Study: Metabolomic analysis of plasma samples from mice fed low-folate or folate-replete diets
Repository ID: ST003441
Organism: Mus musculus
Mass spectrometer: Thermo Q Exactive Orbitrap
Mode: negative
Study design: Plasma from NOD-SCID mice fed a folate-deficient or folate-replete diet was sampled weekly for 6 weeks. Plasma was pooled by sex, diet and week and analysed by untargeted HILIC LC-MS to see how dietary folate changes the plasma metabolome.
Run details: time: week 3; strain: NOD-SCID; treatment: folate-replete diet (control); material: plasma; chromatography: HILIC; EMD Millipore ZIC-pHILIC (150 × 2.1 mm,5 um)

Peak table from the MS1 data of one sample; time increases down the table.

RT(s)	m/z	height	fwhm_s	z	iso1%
1006	121.030	2.5e5	12	-	-
1006	80.965	2.3e5	9	-	-
1006	214.833	3.4e4	127	-	-
1008	320.896	7.1e4	201	-	-
1009	90.972	1.5e5	321	-	-
1010	143.108	3.7e5	180	-	-
1010	156.955	6.7e4	190	-	-
1012	313.932	3.7e4	100	-	-
1014	80.965	2.4e5	18	-	-
1019	156.944	1.7e5	198	-	-
1019	414.846	4.8e4	170	-	-
1020	314.887	9.8e4	185	-	-
1021	203.835	3.6e4	102	-	-
1022	132.868	3.4e4	90	-	-
1022	205.833	3.3e4	108	-	-
1032	360.889	3.7e4	41	-	-
1033	290.030	3.3e4	193	-	-
1034	194.869	5.1e4	146	-	-
1037	154.960	7.4e4	67	-	-
1038	436.829	3.4e4	109	-	-
1039	116.960	4.5e4	211	-	-
1039	336.869	4.5e4	151	-	-
1039	354.880	4.3e4	97	-	-
1040	95.980	1.8e5	146	-	-
1043	138.942	3.6e4	185	-	-
1044	121.030	2.3e5	6	-	-
1045	114.936	5.4e4	13	-	-
1049	94.993	1.8e5	42	-	-
1050	222.916	1.2e5	180	-	-
1050	178.935	4.1e4	90	-	-
1051	121.030	2.5e5	6	-	-
1051	80.965	2.4e5	5	-	-
1051	204.914	1.3e5	169	-	-
1051	180.959	8.4e4	196	-	-
1051	254.920	7.3e4	143	-	-
1054	260.929	3.2e4	75	-	-
1055	246.930	8.1e4	86	-	-
1055	376.862	5.6e4	43	-	-
1056	244.906	1.4e5	57	-	-
1056	262.908	7.8e4	66	-	-
1056	377.984	5.7e4	35	-	-
1056	194.953	3.4e4	45	-	-
1057	140.978	2.4e5	27	-	-
1057	310.878	1.2e5	23	-	-
1057	328.880	5.8e4	41	-	-
1057	417.977	4.8e4	10	-	-
1057	224.916	3.7e4	53	-	-
1059	350.871	1.0e5	11	-	-
1059	169.099	9.6e4	257	-	-
1059	394.852	5.2e4	8	-	-
1059	474.849	4.6e4	6	-	-
1059	312.901	3.7e4	134	-	-
1060	416.842	7.2e4	10	-	-
1060	397.860	5.8e4	6	-	-
1060	331.895	5.2e4	6	-	-
1060	456.835	5.2e4	8	-	-
1060	291.896	5.0e4	7	-	-
1060	628.773	3.2e4	6	-	-
1061	384.877	1.0e5	10	-	-
1061	351.891	6.2e4	7	-	-
1061	417.862	5.8e4	6	-	-
1061	408.855	5.8e4	7	-	-
1061	344.878	4.9e4	6	-	-
1061	523.821	4.4e4	5	-	-
1061	356.886	4.3e4	10	-	-
1061	364.874	4.3e4	5	-	-
1061	646.787	4.3e4	7	-	-
1061	840.706	4.2e4	8	-	-
1061	303.903	4.0e4	5	-	-
1061	311.892	3.9e4	5	-	-
1061	503.824	3.9e4	5	-	-
1061	450.843	3.6e4	7	-	-
1062	80.965	2.9e5	66	-	-
1062	125.900	1.3e5	25	-	-
1062	746.750	5.7e4	8	-	-
1062	841.725	5.7e4	5	-	-
1062	788.740	5.6e4	6	-	-
1062	640.782	4.5e4	8	-	-
1062	373.886	4.3e4	10	-	-
1062	800.733	3.6e4	5	-	-
1062	799.733	3.4e4	5	-	-
1063	123.902	3.2e5	146	-	-
1063	127.898	5.5e4	42	-	-
1063	852.718	4.6e4	7	-	-
1063	633.797	3.9e4	5	-	-
1063	91.639	3.9e4	5	-	-
1066	878.215	8.0e4	5	-	-
1066	114.936	7.4e4	12	-	-
1067	120.973	7.7e4	18	-	-
1067	790.077	6.5e4	6	-	-
1067	838.397	6.2e4	6	3	120
1067	754.421	5.9e4	6	-	-
1068	82.975	2.7e5	6	-	-
1068	895.373	1.5e5	15	-	-
1068	767.752	1.2e5	5	-	-
1068	306.922	5.9e4	5	-	-
1069	188.930	2.0e5	6	-	-
1069	200.958	1.0e5	8	-	-
1070	792.746	1.6e5	6	-	-
1072	739.763	2.0e5	20	-	-
1072	895.709	1.0e5	9	-	-
1072	696.775	9.5e4	9	-	-
1073	163.017	1.6e5	10	-	-
1074	228.942	3.2e5	21	-	-
1074	825.231	2.5e5	10	-	-
1074	654.791	2.3e5	12	-	-
1074	683.444	1.9e5	25	-	-
1074	222.915	1.0e5	34	-	-
1074	286.891	9.7e4	10	-	-
1074	168.962	9.7e4	23	-	-
1074	161.952	9.4e4	7	-	-
1074	162.972	9.2e4	9	-	-
1075	277.925	3.9e5	16	-	-
1075	295.406	3.8e5	15	-	-
1075	313.918	3.7e5	18	-	-
1075	270.929	3.0e5	15	-	-
1075	772.250	2.7e5	12	2	48
1075	838.063	2.3e5	21	-	-
1075	400.891	2.2e5	21	-	-
1075	162.951	2.1e5	23	-	-
1075	228.917	2.0e5	15	-	-
1075	792.245	1.9e5	18	-	-
1075	228.839	1.6e5	16	-	-
1075	522.864	1.5e5	12	-	-
1075	100.002	1.4e5	13	-	-
1075	372.894	1.1e5	22	-	-
1075	100.219	1.0e5	17	-	-
1075	434.856	9.8e4	9	-	-
1076	91.640	3.3e5	15	-	-
1076	739.262	3.0e5	14	-	-
1076	480.854	2.9e5	17	-	-
1076	560.318	2.5e5	15	2	64
1076	950.693	2.2e5	18	-	-
1076	389.878	2.1e5	15	-	-
1076	164.978	2.0e5	13	-	-
1076	983.677	1.6e5	16	-	-
1076	315.402	1.5e5	10	-	-
1076	183.984	1.4e5	12	-	-
1076	350.871	1.1e5	8	-	-
1076	944.028	1.1e5	19	-	-
1076	99.006	9.7e4	15	-	-
1076	150.963	9.6e4	17	-	-
1076	76.200	7.4e4	14	-	-
1076	133.087	7.3e4	14	-	-
1076	73.978	6.6e4	9	-	-
1077	789.409	4.0e5	14	-	-
1077	802.741	4.0e5	27	-	-
1077	686.281	3.1e5	14	2	59
1077	767.418	2.6e5	16	-	-
1077	182.989	2.5e5	16	-	-
1077	296.920	2.4e5	15	-	-
1077	732.095	2.1e5	27	-	-
1077	237.933	1.6e5	18	-	-
1077	356.905	1.4e5	17	-	-
1077	898.211	1.4e5	15	-	-
1077	180.971	1.2e5	14	-	-
1077	767.754	1.1e5	10	-	-
1077	103.412	8.0e4	12	-	-
1079	416.900	4.0e5	16	-	-
1079	171.961	3.1e5	21	-	-
1079	633.297	2.9e5	12	-	-
1079	613.301	2.7e5	18	-	-
1079	294.887	2.6e5	16	-	-
1079	860.052	2.0e5	20	-	-
1079	156.955	1.8e5	15	-	-
1079	303.910	1.8e5	15	-	-
1079	402.885	1.5e5	18	-	-
1079	103.414	1.4e5	13	-	-
1079	91.638	1.3e5	16	-	-
1079	760.759	1.3e5	14	-	-
1079	468.856	1.1e5	14	-	-
1079	401.078	9.3e4	6	-	-
1079	83.726	8.4e4	17	-	-
1079	73.728	7.4e4	18	-	-
1080	190.955	3.2e5	21	-	-
1080	256.927	2.9e5	20	-	-
1080	482.872	2.8e5	15	-	-
1080	754.087	2.6e5	16	-	-
1080	314.919	2.6e5	17	-	-
1080	115.077	2.3e5	68	-	-
1080	122.963	2.3e5	17	-	-
1080	362.892	2.2e5	15	-	-
1080	666.283	2.1e5	16	-	-
1080	163.015	2.1e5	16	-	-
1080	845.230	2.0e5	16	-	-
1080	343.897	1.8e5	16	-	-
1080	692.786	1.6e5	12	-	-
1080	185.977	1.2e5	14	-	-
1080	506.853	1.2e5	17	-	-
1080	440.830	1.2e5	10	-	-
1080	295.038	8.3e4	16	-	-
1081	134.973	2.9e5	23	-	-
1081	719.266	2.8e5	17	-	-
1081	580.314	2.3e5	14	2	92
1081	188.932	2.3e5	20	-	-
1081	228.948	2.2e5	16	-	-
1081	229.023	1.7e5	17	-	-
1081	185.972	1.5e5	20	-	-
1081	167.961	1.5e5	20	-	-
1081	124.002	1.5e5	9	-	-
1081	454.352	1.2e5	17	-	-
1081	189.008	1.0e5	17	-	-
1081	266.929	9.0e4	34	-	-
1082	162.970	1.9e5	14	-	-
1082	789.743	1.4e5	21	-	-
1082	878.215	1.4e5	17	-	-
1082	162.907	1.1e5	10	-	-
1083	162.983	1.0e5	9	-	-
1084	122.972	2.2e5	12	-	-
1084	186.972	7.6e4	9	-	-
1084	206.047	7.3e4	16	-	-
1084	895.707	7.3e4	8	-	-
1084	158.989	6.9e4	7	-	-
1084	246.930	5.4e4	14	-	-
1085	966.017	1.0e5	8	-	-
1085	180.959	8.1e4	9	-	-
1085	306.922	7.9e4	14	-	-
1085	825.063	7.3e4	10	3	86
1087	328.880	5.4e4	9	-	-
1087	155.947	4.3e4	12	-	-
1088	825.231	1.0e5	9	-	-
1088	898.712	6.6e4	7	-	-
1088	229.026	6.5e4	10	-	-
1088	123.004	5.2e4	8	-	-
1089	114.936	8.5e4	48	-	-
1090	873.383	1.7e5	31	-	-
1090	296.920	6.6e4	6	-	-
1090	762.094	5.9e4	8	-	-
1090	944.027	5.8e4	8	-	-
1091	125.900	5.6e4	8	-	-
1091	792.746	4.7e4	7	-	-
1091	794.732	3.9e4	8	-	-
1092	359.896	1.7e5	12	-	-
1092	783.758	9.2e4	8	-	-
1092	730.773	8.1e4	8	-	-
1092	889.722	7.9e4	7	-	-
1092	797.414	6.9e4	5	-	-
1092	869.726	6.3e4	7	-	-
1092	200.958	5.9e4	18	-	-
1092	836.740	5.6e4	8	-	-
1092	819.404	5.5e4	5	-	-
1092	748.762	5.4e4	6	-	-
1092	885.700	5.4e4	7	-	-
1092	922.707	5.2e4	5	-	-
1092	134.986	4.2e4	18	-	-
1092	126.056	3.7e4	32	-	-
1094	138.942	3.0e5	5	-	-
1094	121.030	2.8e5	64	-	-
1094	424.888	2.6e5	12	-	-
1094	808.757	1.7e5	7	-	-
1094	816.742	1.1e5	7	-	-
1094	763.762	1.1e5	9	-	-
1094	710.778	8.4e4	13	-	-
1094	156.944	7.0e4	15	-	-
1094	854.727	6.5e4	5	-	-
1094	878.711	6.3e4	12	-	-
1094	775.770	6.0e4	5	-	-
1094	865.376	5.4e4	4	-	-
1094	317.922	4.5e4	13	-	-
1094	188.997	3.4e4	11	-	-
1094	383.894	3.4e4	11	-	-
1094	409.856	3.2e4	11	-	-
1094	166.051	3.1e4	5	-	-
1095	116.960	3.2e5	5	-	-
1095	252.951	2.6e5	13	-	-
1095	490.859	1.5e5	12	-	-
1095	116.929	9.4e4	15	-	-
1095	286.917	9.4e4	14	-	-
1095	914.722	9.3e4	11	-	-
1095	530.851	9.0e4	15	-	-
1095	604.811	8.9e4	9	-	-
1095	551.828	8.6e4	8	-	-
1095	657.794	8.0e4	8	2	48
1095	799.731	8.0e4	8	-	-
1095	624.809	7.8e4	9	-	-
1095	779.735	7.7e4	8	-	-
1095	677.792	7.5e4	12	-	-
1095	693.767	6.9e4	8	-	-
1095	571.826	5.6e4	8	-	-
1095	905.695	3.6e4	6	-	-
1095	445.864	3.6e4	11	-	-
1095	543.841	3.5e4	8	-	-
1096	392.882	2.1e5	11	-	-
1096	339.900	1.8e5	9	-	-
1096	355.874	1.6e5	11	-	-
1096	596.824	1.4e5	12	-	-
1096	375.870	1.2e5	8	-	-
1096	106.994	1.1e5	18	-	-
1096	211.958	1.0e5	14	-	-
1096	620.787	1.0e5	8	-	-
1096	296.941	1.0e5	12	-	-
1096	746.748	9.3e4	8	-	-
1096	640.783	8.6e4	8	-	-
1096	726.750	7.6e4	7	-	-
1096	946.671	7.5e4	8	-	-
1096	702.791	7.1e4	9	-	-
1096	673.770	6.8e4	11	-	-
1096	852.715	6.2e4	8	-	-
1096	754.737	6.2e4	7	-	-
1096	832.715	5.1e4	9	-	-
1097	408.856	1.8e5	8	-	-
1097	840.706	1.5e5	8	-	-
1097	628.774	1.5e5	10	1	20
1097	368.921	7.8e4	10	-	-
1097	587.800	6.7e4	8	-	-
1097	351.909	5.1e4	5	-	-
1097	595.786	4.8e4	8	-	-
1097	284.899	4.2e4	13	-	-
1097	408.914	3.6e4	11	-	-
1097	807.719	3.4e4	7	-	-
1098	456.835	2.8e5	12	-	-
1098	522.807	1.8e5	12	-	-
1098	125.005	1.3e5	17	-	-
1098	196.985	1.3e5	12	-	-
1098	734.738	1.3e5	8	-	-
1098	562.801	1.2e5	11	-	-
1098	145.986	8.2e4	11	-	-
1098	302.949	6.8e4	10	-	-
1098	567.804	6.1e4	10	-	-
1098	681.757	5.1e4	5	-	-
1098	363.860	5.0e4	6	-	-
1098	262.956	4.8e4	11	-	-
1098	575.790	4.7e4	7	-	-
1098	461.838	4.1e4	8	-	-
1098	383.857	4.1e4	6	-	-
1098	742.724	4.1e4	7	-	-
1098	709.739	3.9e4	7	-	-
1098	668.766	3.8e4	12	-	-
1098	236.977	3.6e4	8	-	-
1098	458.833	3.4e4	18	-	-
1098	277.930	3.3e4	12	-	-
1098	81.015	3.1e4	18	-	-
1100	644.747	9.8e4	10	-	-
1100	856.679	8.1e4	7	-	-
1100	583.777	5.7e4	6	-	-
1100	701.753	5.3e4	6	-	-
1100	288.896	5.3e4	11	-	-
1100	689.744	5.2e4	5	-	-
1100	648.769	4.9e4	7	-	-
1100	636.760	4.5e4	7	-	-
1100	962.644	4.5e4	7	-	-
1100	656.756	4.5e4	7	-	-
1100	371.848	4.0e4	5	-	-
1100	328.889	3.5e4	12	-	-
1101	432.817	3.7e5	12	1	10
1101	538.781	1.4e5	11	-	-
1101	750.715	9.3e4	7	-	-
1101	578.775	8.9e4	10	-	-
1101	766.688	7.0e4	7	-	-
1101	424.830	6.3e4	10	1	42
1101	352.869	6.0e4	16	-	-
1101	469.825	5.9e4	6	-	-
1101	872.653	5.0e4	7	-	-
1101	697.731	3.8e4	5	-	-
1101	296.902	3.4e4	12	-	-
1101	684.742	3.3e4	8	-	-
1101	994.590	3.2e4	6	-	-
1102	366.845	3.9e5	16	-	-
1102	472.809	2.1e5	12	-	-
1102	660.721	7.1e4	10	-	-
1102	594.748	7.0e4	12	-	-
1102	312.876	6.9e4	20	-	-
1102	485.799	4.9e4	10	1	50
1102	888.628	4.5e4	8	-	-
1102	493.786	4.1e4	10	1	44
1102	474.807	4.1e4	12	-	-
1102	161.960	3.5e4	8	-	-
1103	554.756	1.1e5	27	1	15
1103	131.013	9.6e4	14	-	-
1103	180.933	9.4e4	13	-	-
1103	368.843	7.0e4	23	-	-
1103	227.932	6.5e4	13	-	-
1103	782.662	5.7e4	10	-	-
1103	309.877	4.2e4	12	-	-
1103	477.812	4.0e4	8	-	-
1103	293.904	3.8e4	14	-	-
1104	488.783	1.6e5	28	-	-
1104	158.951	5.6e4	19	-	-
1104	434.815	5.5e4	12	-	-
1104	230.931	5.3e4	14	-	-
1104	440.804	4.7e4	6	-	-
1104	490.781	4.7e4	25	-	-
1104	164.959	4.5e4	17	-	-
1104	116.955	3.3e4	14	-	-
1106	382.819	3.4e5	25	-	-
1106	140.940	1.6e5	16	-	-
1106	504.757	1.4e5	24	-	-
1106	304.870	6.4e4	13	-	-
1106	798.636	5.8e4	10	-	-
1106	243.906	5.5e4	16	-	-
1106	814.610	5.1e4	21	-	-
1106	676.697	5.0e4	24	1	28
1106	904.600	3.3e4	11	-	-
1106	501.773	3.3e4	23	-	-
1107	222.924	3.3e5	16	-	-
1107	464.765	2.2e5	22	-	-
1107	194.909	1.9e5	14	-	-
1107	570.730	1.0e5	25	-	-
1107	506.755	5.5e4	21	-	-
1107	184.930	4.8e4	17	-	-
